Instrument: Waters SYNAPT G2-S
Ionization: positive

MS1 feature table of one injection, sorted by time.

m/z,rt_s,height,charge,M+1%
157.897,832,2.6e2,-,-
156.967,832,2.2e2,-,-
195.931,832,1.7e2,-,-
275.888,836,1.6e3,-,-
246.862,836,8.2e2,-,-
150.915,836,6.9e2,-,-
149.907,836,6.3e2,-,-
177.966,836,4.4e2,-,-
240.392,836,3.7e2,-,-
408.852,836,3.4e2,-,-
233.877,836,3.3e2,-,-
169.913,836,3.0e2,-,-
425.781,836,3.0e2,-,-
255.943,836,2.7e2,-,-
269.877,836,2.4e2,-,-
197.910,840,9.0e2,-,-
219.930,840,6.1e2,-,-
322.888,840,5.5e2,-,-
152.923,840,4.2e2,-,-
414.267,840,3.8e2,-,-
177.957,840,2.2e2,-,-
295.868,840,1.2e2,-,-
191.933,844,1.1e3,-,-
193.930,844,6.9e2,-,-
165.922,844,3.0e2,-,-
175.920,844,1.6e2,-,-
134.962,844,1.4e2,-,-
367.828,847,6.0e2,-,-
131.963,847,3.7e2,-,-
166.959,847,3.6e2,-,-
280.867,847,3.6e2,-,-
227.938,847,3.1e2,-,-
156.992,847,3.0e2,-,-
317.855,847,2.0e2,-,-
217.894,847,1.8e2,-,-
227.885,852,5.8e2,-,-
153.915,852,5.0e2,-,-
270.888,852,2.6e2,-,-
410.819,852,1.6e2,-,-
194.915,852,1.4e2,-,-
115.967,855,1.0e3,-,-
170.093,855,4.1e2,-,-
149.927,855,3.4e2,-,-
238.935,855,3.1e2,-,-
369.832,860,2.8e2,-,-
112.976,860,2.0e2,-,-
195.086,860,1.3e2,-,-
220.113,863,3.9e2,-,-
197.901,868,3.8e2,-,-
288.920,868,2.7e2,-,-
211.927,868,2.4e2,-,-
129.982,868,2.3e2,-,-
407.823,868,2.0e2,-,-
142.933,868,1.5e2,-,-
197.928,868,1.4e2,-,-
305.926,868,1.1e2,-,-
375.848,871,3.5e2,-,-
288.917,871,3.0e2,-,-
264.932,871,2.9e2,-,-
417.876,871,1.6e2,-,-
256.879,875,2.5e2,-,-
285.879,879,3.3e2,-,-
